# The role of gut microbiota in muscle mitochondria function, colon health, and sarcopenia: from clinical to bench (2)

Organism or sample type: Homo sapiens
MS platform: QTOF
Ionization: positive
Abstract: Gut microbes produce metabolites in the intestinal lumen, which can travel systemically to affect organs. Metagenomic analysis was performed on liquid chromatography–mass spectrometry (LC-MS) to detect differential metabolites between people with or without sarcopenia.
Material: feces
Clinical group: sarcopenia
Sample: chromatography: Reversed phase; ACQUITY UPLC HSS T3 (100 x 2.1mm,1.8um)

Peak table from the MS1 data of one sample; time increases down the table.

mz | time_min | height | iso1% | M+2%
367.208 | 6.85 | 3.3e2 | - | -
97.065 | 6.87 | 5.3e2 | - | -
225.148 | 6.87 | 3.3e2 | - | -
699.282 | 6.88 | 8.6e2 | 47 | -
109.065 | 6.88 | 3.7e2 | - | -
256.264 | 6.88 | 3.1e2 | - | -
277.178 | 6.90 | 4.6e2 | - | -
319.190 | 6.91 | 5.3e2 | - | -
283.190 | 6.91 | 3.5e2 | - | -
267.196 | 6.92 | 3.0e2 | - | -
279.157 | 6.93 | 2.4e2 | - | -
367.207 | 6.94 | 2.9e2 | - | -
351.214 | 6.95 | 1.1e3 | - | -
346.258 | 6.95 | 1.0e3 | - | -
255.195 | 6.95 | 4.2e2 | - | -
240.987 | 6.96 | 3.9e2 | - | -
229.141 | 6.96 | 3.7e2 | - | -
186.119 | 6.97 | 3.4e2 | - | -
80.948 | 6.98 | 3.3e2 | - | -
325.200 | 7.00 | 3.8e2 | - | -
360.237 | 7.01 | 2.9e2 | - | -
280.191 | 7.02 | 3.3e2 | - | -
535.269 | 7.03 | 5.9e2 | - | -
369.224 | 7.04 | 5.1e2 | - | -
294.213 | 7.05 | 2.4e2 | - | -
237.184 | 7.06 | 3.4e2 | - | -
280.263 | 7.10 | 1.1e3 | - | -
293.210 | 7.10 | 1.1e3 | - | -
189.091 | 7.10 | 1.1e3 | - | -
311.221 | 7.10 | 6.7e2 | - | -
268.263 | 7.10 | 4.1e2 | - | -
364.269 | 7.12 | 4.8e2 | - | -
617.329 | 7.14 | 5.7e2 | - | -
180.102 | 7.14 | 4.3e2 | - | -
82.998 | 7.15 | 2.9e2 | - | -
310.274 | 7.16 | 6.0e2 | - | -
353.230 | 7.16 | 3.9e2 | - | -
253.216 | 7.16 | 7.0e2 | - | -
591.316 | 7.16 | 6.3e2 | - | -
261.101 | 7.19 | 2.9e2 | - | -
195.137 | 7.20 | 3.8e2 | - | -
803.540 | 7.21 | 1.1e3 | 39 | -
373.273 | 7.21 | 5.1e2 | - | -
89.060 | 7.26 | 3.4e2 | - | -
130.159 | 7.26 | 5.0e2 | - | -
261.101 | 7.28 | 3.0e2 | - | -
258.279 | 7.30 | 1.1e3 | - | -
157.974 | 7.30 | 5.1e2 | - | -
434.381 | 7.31 | 3.5e2 | - | -
237.184 | 7.31 | 3.3e2 | - | -
369.347 | 7.31 | 5.5e2 | - | -
186.119 | 7.31 | 3.8e2 | - | -
275.201 | 7.31 | 3.2e2 | - | -
270.279 | 7.32 | 1.4e3 | - | -
353.230 | 7.32 | 2.9e2 | - | -
347.182 | 7.32 | 2.8e2 | - | -
338.967 | 7.33 | 7.6e2 | - | -
255.195 | 7.33 | 3.1e2 | - | -
80.948 | 7.34 | 3.2e2 | - | -
432.237 | 7.35 | 1.1e3 | - | -
119.085 | 7.35 | 1.0e3 | - | -
453.167 | 7.35 | 8.7e2 | - | -
460.268 | 7.35 | 4.0e2 | - | -
229.141 | 7.36 | 3.0e2 | - | -
570.454 | 7.36 | 2.8e2 | - | -
297.242 | 7.37 | 2.4e2 | - | -
82.998 | 7.38 | 2.9e2 | - | -
318.300 | 7.39 | 4.4e2 | - | -
327.007 | 7.40 | 3.2e2 | - | -
347.221 | 7.40 | 2.8e2 | - | -
335.219 | 7.41 | 8.9e2 | - | -
286.144 | 7.41 | 7.9e2 | - | -
286.238 | 7.42 | 3.3e2 | - | -
329.005 | 7.43 | 4.1e2 | - | -
353.229 | 7.43 | 3.2e2 | - | -
357.278 | 7.45 | 6.4e2 | - | -
81.070 | 7.45 | 3.4e2 | - | -
570.455 | 7.45 | 3.0e2 | - | -
517.349 | 7.46 | 4.1e2 | - | -
297.241 | 7.46 | 3.1e2 | - | -
281.247 | 7.47 | 5.6e2 | - | -
364.269 | 7.48 | 3.3e2 | - | -
581.238 | 7.49 | 7.0e2 | - | -
99.980 | 7.49 | 2.7e2 | - | -
269.211 | 7.50 | 1.2e3 | - | -
107.070 | 7.50 | 2.9e2 | - | -
291.193 | 7.51 | 9.8e2 | - | -
187.064 | 7.51 | 2.9e2 | - | -
321.240 | 7.51 | 3.8e2 | - | -
337.235 | 7.52 | 3.3e2 | - | -
625.358 | 7.53 | 8.7e2 | - | -
415.320 | 7.54 | 8.0e2 | - | -
252.269 | 7.55 | 5.9e2 | - | -
768.536 | 7.57 | 1.4e3 | 51 | -
474.226 | 7.57 | 9.3e2 | - | -
434.311 | 7.57 | 4.1e2 | - | -
421.317 | 7.58 | 1.3e3 | 25 | -
407.301 | 7.58 | 5.0e2 | - | -
517.348 | 7.61 | 5.3e2 | - | -
337.251 | 7.64 | 4.1e2 | - | -
408.310 | 7.65 | 1.3e3 | 31 | -
498.243 | 7.65 | 1.2e3 | 31 | -
309.257 | 7.65 | 9.8e2 | - | -
904.490 | 7.65 | 3.6e2 | - | -
882.500 | 7.66 | 7.1e2 | - | -
861.499 | 7.66 | 4.0e2 | - | -
426.261 | 7.66 | 3.0e2 | - | -
416.352 | 7.66 | 3.2e2 | - | -
269.211 | 7.68 | 1.0e3 | - | -
187.064 | 7.69 | 3.2e2 | - | -
702.492 | 7.70 | 4.6e2 | - | -
347.221 | 7.71 | 3.6e2 | - | -
846.440 | 7.72 | 1.2e3 | - | -
446.253 | 7.72 | 1.1e3 | - | -
473.264 | 7.72 | 1.0e3 | 34 | -
867.369 | 7.72 | 7.3e2 | - | -
295.117 | 7.72 | 6.9e2 | - | -
107.086 | 7.73 | 7.6e2 | - | -
397.200 | 7.73 | 4.9e2 | - | -
80.948 | 7.74 | 2.9e2 | - | -
825.452 | 7.76 | 8.7e2 | 50 | -
416.352 | 7.78 | 3.7e2 | - | -
884.485 | 7.79 | 1.0e3 | 61 | -
496.226 | 7.79 | 6.9e2 | - | -
466.352 | 7.80 | 4.7e2 | - | -
519.328 | 7.80 | 3.3e2 | - | -
349.198 | 7.80 | 2.8e2 | - | -
81.070 | 7.81 | 3.5e2 | - | -
526.430 | 7.82 | 2.7e2 | - | -
228.196 | 7.84 | 2.6e2 | - | -
335.219 | 7.85 | 7.7e2 | - | -
351.214 | 7.86 | 8.2e2 | - | -
107.967 | 7.86 | 6.7e2 | - | -
309.204 | 7.86 | 5.8e2 | - | -
328.248 | 7.86 | 5.0e2 | - | -
261.101 | 7.86 | 2.9e2 | - | -
281.247 | 7.87 | 1.3e3 | - | -
346.258 | 7.87 | 4.6e2 | - | -
262.981 | 7.88 | 8.6e2 | - | -
304.300 | 7.88 | 8.5e2 | - | -
251.200 | 7.88 | 7.4e2 | - | -
207.159 | 7.88 | 2.7e2 | - | -
314.305 | 7.89 | 5.5e2 | - | -
187.064 | 7.89 | 2.3e2 | - | -
333.203 | 7.90 | 8.2e2 | - | -
186.119 | 7.90 | 2.7e2 | - | -
104.993 | 7.91 | 9.8e2 | - | -
80.948 | 7.91 | 4.2e2 | - | -
89.060 | 7.92 | 4.2e2 | - | -
119.085 | 7.95 | 9.5e2 | - | -
453.166 | 7.95 | 1.0e3 | - | -
851.395 | 7.95 | 6.6e2 | - | -
716.507 | 7.95 | 4.5e2 | - | -
462.258 | 7.99 | 6.9e2 | - | -
311.221 | 8.00 | 5.1e2 | - | -
207.159 | 8.00 | 3.0e2 | - | -
186.119 | 8.00 | 2.7e2 | - | -
240.987 | 8.01 | 4.3e2 | - | -
339.252 | 8.03 | 3.6e2 | - | -
321.240 | 8.04 | 9.2e2 | - | -
298.246 | 8.04 | 2.4e2 | - | -
347.221 | 8.08 | 4.9e2 | - | -
453.167 | 8.10 | 1.3e3 | 25 | -
119.086 | 8.10 | 9.6e2 | - | -
328.321 | 8.10 | 6.3e2 | - | -
460.268 | 8.10 | 3.6e2 | - | -
349.198 | 8.12 | 8.3e2 | - | -
277.180 | 8.12 | 7.6e2 | - | -
307.189 | 8.13 | 2.6e2 | - | -
462.258 | 8.15 | 1.3e3 | - | -
332.280 | 8.15 | 4.2e2 | - | -
394.071 | 8.17 | 5.7e2 | - | -
320.228 | 8.19 | 3.1e2 | - | -
337.235 | 8.25 | 8.3e2 | - | -
301.292 | 8.26 | 3.2e2 | - | -
418.389 | 8.27 | 1.2e3 | - | -
95.085 | 8.27 | 2.8e2 | - | -
718.334 | 8.28 | 4.8e2 | - | -
410.325 | 8.29 | 8.3e2 | - | -
339.268 | 8.29 | 4.8e2 | - | -
767.580 | 8.29 | 1.0e3 | 51 | -
473.239 | 8.29 | 7.3e2 | - | -
516.232 | 8.29 | 5.0e2 | - | -
375.289 | 8.29 | 4.7e2 | - | -
436.282 | 8.31 | 6.0e2 | - | -
286.310 | 8.31 | 5.4e2 | - | -
415.319 | 8.33 | 5.5e2 | - | -
455.313 | 8.33 | 5.3e2 | - | -
783.574 | 8.33 | 4.8e2 | - | -
355.263 | 8.34 | 5.7e2 | - | -
429.239 | 8.34 | 1.3e3 | 24 | -
852.622 | 8.34 | 1.1e3 | 68 | -
373.273 | 8.34 | 8.6e2 | - | -
850.608 | 8.35 | 5.7e2 | 81 | -
828.626 | 8.35 | 5.4e2 | 76 | -
476.304 | 8.36 | 1.3e3 | 51 | -
897.675 | 8.36 | 1.2e3 | - | -
898.680 | 8.36 | 1.1e3 | - | -
520.339 | 8.36 | 9.4e2 | 46 | -
542.321 | 8.36 | 5.6e2 | - | -
547.359 | 8.37 | 4.6e2 | - | -
228.196 | 8.37 | 3.4e2 | - | -
81.070 | 8.38 | 3.3e2 | - | -
441.336 | 8.39 | 7.2e2 | - | -
459.346 | 8.39 | 5.5e2 | - | -
269.211 | 8.39 | 3.5e2 | - | -
482.314 | 8.39 | 3.4e2 | - | -
581.438 | 8.39 | 6.2e2 | - | -
559.454 | 8.39 | 5.0e2 | - | -
468.368 | 8.39 | 3.5e2 | - | -
314.268 | 8.40 | 1.2e3 | - | -
503.369 | 8.40 | 4.6e2 | - | -
240.987 | 8.41 | 3.2e2 | - | -
207.158 | 8.41 | 3.0e2 | - | -
89.060 | 8.41 | 2.9e2 | - | -
256.964 | 8.42 | 1.1e3 | - | -
289.141 | 8.42 | 4.0e2 | - | -
437.193 | 8.42 | 3.6e2 | - | -
267.159 | 8.42 | 2.8e2 | - | -
555.364 | 8.43 | 6.5e2 | - | -
82.998 | 8.44 | 2.9e2 | - | -
351.214 | 8.45 | 5.1e2 | - | -
338.967 | 8.45 | 4.8e2 | - | -
261.101 | 8.45 | 2.3e2 | - | -
291.193 | 8.47 | 4.0e2 | - | -
526.431 | 8.47 | 2.7e2 | - | -
515.333 | 8.48 | 6.9e2 | - | -
446.263 | 8.48 | 6.3e2 | - | -
454.293 | 8.49 | 6.2e2 | - | -
468.369 | 8.49 | 4.6e2 | - | -
475.341 | 8.49 | 5.2e2 | - | -
414.236 | 8.49 | 4.4e2 | - | -
309.205 | 8.49 | 3.9e2 | - | -
392.254 | 8.50 | 8.5e2 | - | -
328.248 | 8.51 | 3.9e2 | - | -
437.193 | 8.52 | 1.4e3 | - | -
320.228 | 8.52 | 4.5e2 | - | -
400.378 | 8.52 | 4.3e2 | - | -
332.279 | 8.53 | 5.0e2 | - | -
269.211 | 8.54 | 2.6e2 | - | -
328.321 | 8.54 | 6.0e2 | - | -
228.197 | 8.54 | 2.9e2 | - | -
158.964 | 8.55 | 3.6e2 | - | -
395.276 | 8.59 | 7.3e2 | - | -
298.246 | 8.59 | 4.7e2 | - | -
570.915 | 8.59 | 3.3e2 | - | -
186.119 | 8.59 | 3.3e2 | - | -
457.330 | 8.59 | 3.9e2 | - | -
89.059 | 8.61 | 3.4e2 | - | -
337.235 | 8.63 | 1.1e3 | - | -
262.981 | 8.64 | 7.7e2 | - | -
445.331 | 8.64 | 4.4e2 | - | -
158.997 | 8.64 | 3.5e2 | - | -
347.221 | 8.64 | 9.5e2 | - | -
400.378 | 8.65 | 3.0e2 | - | -
498.256 | 8.69 | 4.1e2 | - | -
158.964 | 8.72 | 3.3e2 | - | -
346.258 | 8.72 | 2.9e2 | - | -
158.997 | 8.74 | 2.9e2 | - | -
517.349 | 8.75 | 9.7e2 | 35 | -
444.356 | 8.76 | 4.0e2 | - | -
450.297 | 8.77 | 1.1e3 | - | -
425.341 | 8.77 | 8.4e2 | - | -
228.196 | 8.77 | 2.7e2 | - | -
496.340 | 8.78 | 1.1e3 | 36 | -
601.419 | 8.78 | 6.2e2 | - | -
472.278 | 8.78 | 4.9e2 | - | -
518.321 | 8.78 | 4.7e2 | - | -
411.359 | 8.78 | 4.0e2 | - | -
186.119 | 8.78 | 3.3e2 | - | -
443.351 | 8.79 | 1.2e3 | - | -
600.416 | 8.81 | 1.3e3 | - | -
512.381 | 8.81 | 6.7e2 | - | -
490.400 | 8.82 | 9.9e2 | - | -
157.974 | 8.82 | 6.1e2 | - | -
331.340 | 8.82 | 3.0e2 | - | -
599.408 | 8.83 | 2.8e2 | - | -
433.331 | 8.84 | 8.0e2 | - | -
570.915 | 8.84 | 3.1e2 | - | -
371.257 | 8.85 | 4.4e2 | - | -
165.090 | 8.88 | 3.3e2 | - | -
280.235 | 8.88 | 3.0e2 | - | -
369.263 | 8.88 | 5.6e2 | - | -
461.363 | 8.89 | 3.7e2 | - | -
296.257 | 8.90 | 3.3e2 | - | -
318.239 | 8.91 | 3.4e2 | - | -
457.332 | 8.93 | 3.7e2 | - | -
515.334 | 8.94 | 4.6e2 | - | -
480.308 | 8.98 | 8.1e2 | - | -
389.266 | 9.00 | 1.2e3 | 27 | -
321.240 | 9.00 | 8.0e2 | - | -
475.341 | 9.00 | 3.3e2 | - | -
186.119 | 9.00 | 2.5e2 | - | -
309.205 | 9.02 | 2.7e2 | - | -
433.330 | 9.03 | 5.0e2 | - | -
460.279 | 9.03 | 9.6e2 | - | -
207.158 | 9.03 | 3.1e2 | - | -
452.321 | 9.04 | 4.9e2 | - | -
457.278 | 9.05 | 4.5e2 | - | -
597.375 | 9.06 | 5.8e2 | - | -
544.336 | 9.08 | 5.0e2 | - | -
618.426 | 9.08 | 4.9e2 | - | -
482.404 | 9.12 | 2.7e2 | - | -
399.246 | 9.13 | 1.2e3 | 27 | -
317.208 | 9.13 | 4.8e2 | - | -
277.215 | 9.13 | 4.0e2 | - | -
664.459 | 9.14 | 3.5e2 | - | -
373.273 | 9.15 | 9.1e2 | - | -
229.141 | 9.15 | 4.1e2 | - | -
104.993 | 9.16 | 1.3e3 | - | -
526.430 | 9.16 | 2.9e2 | - | -
482.405 | 9.18 | 3.0e2 | - | -
576.410 | 9.19 | 3.3e2 | - | -
570.915 | 9.21 | 2.9e2 | - | -
186.119 | 9.23 | 3.3e2 | - | -
383.279 | 9.24 | 9.5e2 | - | -
359.371 | 9.24 | 5.6e2 | - | -
570.457 | 9.24 | 2.5e2 | - | -
295.227 | 9.25 | 8.8e2 | - | -
402.394 | 9.25 | 4.2e2 | - | -
277.215 | 9.25 | 4.1e2 | - | -
326.377 | 9.25 | 4.0e2 | - | -
317.208 | 9.25 | 3.9e2 | - | -
423.271 | 9.26 | 6.1e2 | - | -
526.430 | 9.28 | 2.8e2 | - | -
499.375 | 9.28 | 2.9e2 | - | -
165.091 | 9.29 | 4.8e2 | - | -
298.246 | 9.30 | 3.3e2 | - | -
281.172 | 9.33 | 3.8e2 | - | -
80.948 | 9.33 | 5.0e2 | - | -
532.336 | 9.35 | 8.1e2 | - | -
529.889 | 9.35 | 6.6e2 | - | -
317.208 | 9.35 | 4.4e2 | - | -
293.211 | 9.35 | 3.5e2 | - | -
107.071 | 9.36 | 2.6e2 | - | -
570.456 | 9.37 | 3.0e2 | - | -
486.295 | 9.38 | 7.6e2 | - | -
482.406 | 9.39 | 3.5e2 | - | -
618.426 | 9.40 | 3.7e2 | - | -
445.331 | 9.41 | 2.9e2 | - | -
492.415 | 9.42 | 8.2e2 | - | -
514.397 | 9.42 | 5.9e2 | - | -
262.981 | 9.43 | 3.8e2 | - | -
317.247 | 9.45 | 5.8e2 | - | -
391.223 | 9.46 | 5.0e2 | - | -
411.321 | 9.46 | 3.5e2 | - | -
223.169 | 9.47 | 8.5e2 | - | -
157.018 | 9.47 | 3.6e2 | - | -
298.246 | 9.48 | 3.1e2 | - | -
320.228 | 9.48 | 2.9e2 | - | -
445.330 | 9.48 | 2.3e2 | - | -
405.347 | 9.49 | 5.2e2 | - | -
207.159 | 9.49 | 3.6e2 | - | -
433.331 | 9.50 | 7.3e2 | - | -
427.327 | 9.50 | 2.7e2 | - | -
482.403 | 9.50 | 2.4e2 | - | -
107.967 | 9.51 | 8.7e2 | - | -
415.283 | 9.52 | 4.2e2 | - | -
502.358 | 9.54 | 3.5e2 | - | -
279.158 | 9.56 | 6.8e2 | - | -
301.141 | 9.57 | 1.2e3 | - | -
149.023 | 9.59 | 9.8e2 | - | -
186.119 | 9.60 | 3.1e2 | - | -
486.367 | 9.61 | 3.4e2 | - | -
429.372 | 9.62 | 4.3e2 | - | -
417.299 | 9.62 | 2.9e2 | - | -
295.164 | 9.62 | 9.6e2 | - | -
411.361 | 9.62 | 8.1e2 | - | -
452.316 | 9.62 | 5.3e2 | - | -
395.276 | 9.62 | 5.0e2 | - | -
320.228 | 9.62 | 3.4e2 | - | -
457.287 | 9.62 | 2.9e2 | - | -
427.356 | 9.67 | 3.2e2 | - | -
295.227 | 9.69 | 3.6e2 | - | -
570.915 | 9.70 | 2.9e2 | - | -
517.348 | 9.72 | 1.2e3 | 30 | -
487.375 | 9.72 | 9.7e2 | - | -
515.332 | 9.72 | 4.2e2 | - | -
529.349 | 9.72 | 4.2e2 | - | -
505.349 | 9.72 | 8.3e2 | - | -
531.364 | 9.72 | 7.5e2 | - | -
560.368 | 9.73 | 7.7e2 | - | -
532.336 | 9.73 | 5.8e2 | - | -
775.582 | 9.74 | 1.2e3 | 60 | -
546.352 | 9.74 | 6.2e2 | - | -
456.276 | 9.74 | 5.1e2 | - | -
537.167 | 9.74 | 4.1e2 | - | -
547.357 | 9.74 | 3.9e2 | - | -
482.405 | 9.74 | 3.3e2 | - | -
577.405 | 9.74 | 3.2e2 | - | -
549.374 | 9.74 | 3.0e2 | - | -
533.378 | 9.74 | 2.6e2 | - | -
562.382 | 9.75 | 1.0e3 | - | -
521.193 | 9.75 | 9.6e2 | 32 | -
575.390 | 9.75 | 4.3e2 | - | -
341.283 | 9.75 | 3.4e2 | - | -
342.299 | 9.75 | 3.2e2 | - | -
502.358 | 9.76 | 2.5e2 | - | -
503.334 | 9.77 | 7.7e2 | - | -
264.268 | 9.77 | 3.2e2 | - | -
